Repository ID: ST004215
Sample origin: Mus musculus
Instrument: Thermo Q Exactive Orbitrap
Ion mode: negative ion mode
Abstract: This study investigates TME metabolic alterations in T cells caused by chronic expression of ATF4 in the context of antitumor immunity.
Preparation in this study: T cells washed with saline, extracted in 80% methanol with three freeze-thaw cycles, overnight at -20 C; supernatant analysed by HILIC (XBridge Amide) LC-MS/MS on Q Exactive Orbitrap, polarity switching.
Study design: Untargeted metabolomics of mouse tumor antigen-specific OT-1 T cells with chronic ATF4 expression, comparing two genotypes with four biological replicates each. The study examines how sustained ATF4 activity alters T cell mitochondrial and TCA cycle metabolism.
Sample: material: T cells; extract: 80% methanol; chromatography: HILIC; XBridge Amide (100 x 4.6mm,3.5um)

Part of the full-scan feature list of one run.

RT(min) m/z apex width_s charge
17.29 212.104 3.6e4 96 -
17.29 89.043 3.5e4 31 -
17.29 276.949 2.5e4 69 -
17.32 201.124 6.6e4 312 -
17.32 112.052 3.5e4 53 -
17.32 128.040 3.5e4 40 -
17.35 130.051 3.3e5 14 -
17.35 89.002 1.8e5 19 -
17.35 130.047 1.1e5 46 -
17.35 187.098 6.8e4 473 -
17.35 138.030 3.4e4 24 -
17.35 173.118 2.9e4 177 -
17.38 163.040 4.4e4 142 -
17.38 240.135 3.7e4 153 -
17.38 94.972 3.2e4 67 -
17.38 319.130 2.2e4 41 -
17.38 189.088 2.1e4 39 -
17.41 130.128 1.2e5 29 -
17.41 90.031 2.9e4 15 -
17.44 118.051 2.6e5 450 -
17.44 129.019 1.2e5 34 -
17.44 130.099 5.4e4 27 -
17.44 131.076 3.6e4 40 -
17.44 141.022 3.3e4 12 -
17.44 143.108 2.4e4 29 -
17.44 76.012 2.4e4 216 -
17.47 88.936 2.7e5 10 -
17.47 129.931 1.5e5 9 -
17.47 115.940 5.8e4 31 -
17.47 307.151 2.2e4 21 -
17.49 147.066 9.5e4 461 -
17.49 116.203 7.9e4 62 -
17.49 128.039 3.0e4 19 -
17.49 118.898 2.8e4 62 -
17.49 128.901 2.6e4 67 -
17.49 173.957 2.3e4 21 -
17.49 152.035 2.3e4 22 -
17.49 265.075 2.2e4 29 -
17.49 130.914 2.1e4 58 -
17.49 198.113 2.1e4 43 -
17.52 130.051 3.0e5 12 -
17.52 129.019 1.1e5 15 -
17.52 295.140 2.4e4 39 -
17.55 130.083 2.7e5 41 -
17.55 131.084 1.0e5 84 -
17.55 117.039 3.7e4 74 -
17.55 146.082 3.0e4 153 -
17.58 119.031 4.7e4 38 -
17.58 112.023 3.7e4 29 -
17.58 116.038 3.7e4 251 -
17.58 141.011 3.3e4 38 -
17.58 108.902 2.1e4 43 -
17.61 139.051 1.4e5 782 -
17.61 127.001 5.6e4 26 -
17.61 254.968 2.6e4 151 -
17.61 127.997 2.4e4 65 -
17.61 199.098 2.4e4 172 -
17.61 175.072 2.3e4 81 -
17.64 133.051 2.8e5 456 -
17.64 89.047 2.0e5 45 -
17.64 92.928 2.9e4 36 -
17.67 234.108 2.3e4 27 -
17.70 88.937 2.2e5 14 -
17.70 159.066 5.2e4 417 -
17.70 115.941 3.7e4 33 -
17.72 116.105 4.1e4 84 -
17.72 149.024 2.3e4 45 -
17.78 130.059 3.4e5 60 -
17.78 130.051 3.2e5 14 -
17.78 130.083 2.6e5 43 -
17.78 89.034 1.1e5 26 -
17.78 159.086 8.8e4 389 -
17.78 132.094 6.5e4 69 -
17.78 130.104 6.4e4 9 -
17.78 130.071 5.7e4 10 -
17.78 284.267 2.9e4 53 -
17.78 100.040 2.5e4 84 -
17.78 182.057 2.2e4 26 -
17.81 120.038 2.7e5 12 -
17.81 164.035 4.4e4 67 -
17.81 131.076 3.7e4 64 -
17.81 128.042 3.2e4 14 -
17.81 190.051 2.6e4 43 -
17.81 198.113 2.3e4 28 -
17.81 189.067 2.3e4 62 -
17.84 173.082 6.1e4 421 -
17.84 89.013 3.6e4 34 -
17.84 156.030 2.3e4 14 -
17.87 416.022 8.8e4 412 -
17.87 130.106 5.2e4 21 -
17.87 72.993 2.8e4 165 -
17.87 237.061 2.7e4 76 -
17.87 134.865 2.1e4 29 -
17.90 127.001 6.2e4 93 -
17.90 103.023 2.3e4 52 -
17.92 165.078 2.4e4 150 -
17.95 89.113 2.6e5 15 -
17.95 130.243 1.5e5 10 -
17.95 116.068 8.6e4 48 -
17.95 207.051 2.4e4 46 -
